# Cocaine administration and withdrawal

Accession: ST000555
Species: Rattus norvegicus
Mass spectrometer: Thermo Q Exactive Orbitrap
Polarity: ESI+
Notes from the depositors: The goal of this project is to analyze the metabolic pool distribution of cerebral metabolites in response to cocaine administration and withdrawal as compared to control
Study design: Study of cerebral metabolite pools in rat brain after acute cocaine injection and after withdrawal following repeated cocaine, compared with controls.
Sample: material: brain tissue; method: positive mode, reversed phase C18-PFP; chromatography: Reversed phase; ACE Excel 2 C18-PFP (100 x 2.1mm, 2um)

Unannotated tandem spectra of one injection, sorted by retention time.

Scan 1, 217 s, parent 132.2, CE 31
Low abundance (0-5%): 104.1, 113.0, 114.1, 115.1
Abundant (30-100%): 86.1

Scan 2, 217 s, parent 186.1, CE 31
Less abundant (5-30%): 111.1, 126.1, 139.1, 140.2, 143.2, 144.1, 149.1, 157.0, 158.1, 170.1
Abundant (30-100%): 110.1, 167.0, 168.2, 169.1

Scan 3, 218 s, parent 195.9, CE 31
Low abundance (0-5%): 133.1, 135.1, 149.2, 151.0, 167.2, 177.0, 179.1, 181.7
Less abundant (5-30%): 178.1
Abundant (30-100%): 163.9

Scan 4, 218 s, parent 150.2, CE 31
Low abundance (0-5%): 104.2, 105.1, 108.1, 119.1, 148.2
Less abundant (5-30%): 121.1, 122.1, 130.2, 150.2
Abundant (30-100%): 107.1, 123.2, 131.1, 132.1, 133.1

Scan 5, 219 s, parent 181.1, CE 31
Low abundance (0-5%): 132.2, 136.1, 161.0, 162.1, 164.1
Less abundant (5-30%): 135.1, 163.0
Abundant (30-100%): 133.1, 134.1, 149.0

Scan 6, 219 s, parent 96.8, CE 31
Low abundance (0-5%): 54.5, 70.0, 81.3
Less abundant (5-30%): 67.1, 68.5, 97.1
Abundant (30-100%): 55.1, 69.1, 79.2

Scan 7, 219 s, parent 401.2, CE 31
Low abundance (0-5%): 229.6, 251.6, 273.5, 295.5, 339.6
Abundant (30-100%): 384.2, 392.7

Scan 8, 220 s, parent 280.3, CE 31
Low abundance (0-5%): 205.0, 237.3, 263.1
Less abundant (5-30%): 207.2, 219.2, 235.2, 236.2
Abundant (30-100%): 234.2

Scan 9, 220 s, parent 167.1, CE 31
Low abundance (0-5%): 107.1, 123.2, 124.3, 125.1, 137.1, 148.1, 152.9
Less abundant (5-30%): 120.1, 121.1, 138.1, 139.1, 149.1, 150.1
Abundant (30-100%): 134.9

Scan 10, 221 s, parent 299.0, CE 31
Low abundance (0-5%): 149.2, 270.2, 271.2, 280.1, 281.2
Less abundant (5-30%): 212.0
Abundant (30-100%): 150.1

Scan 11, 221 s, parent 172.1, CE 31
Less abundant (5-30%): 72.2, 88.2, 111.2, 125.1, 126.1, 130.1, 135.1, 139.0, 140.0, 143.1
Abundant (30-100%): 89.2, 153.1, 154.1, 155.1

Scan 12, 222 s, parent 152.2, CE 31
Low abundance (0-5%): 107.1, 109.1, 122.1, 135.2, 136.1, 149.1, 152.1
Less abundant (5-30%): 124.3, 131.1, 134.2, 150.1
Abundant (30-100%): 123.1, 132.1, 133.1
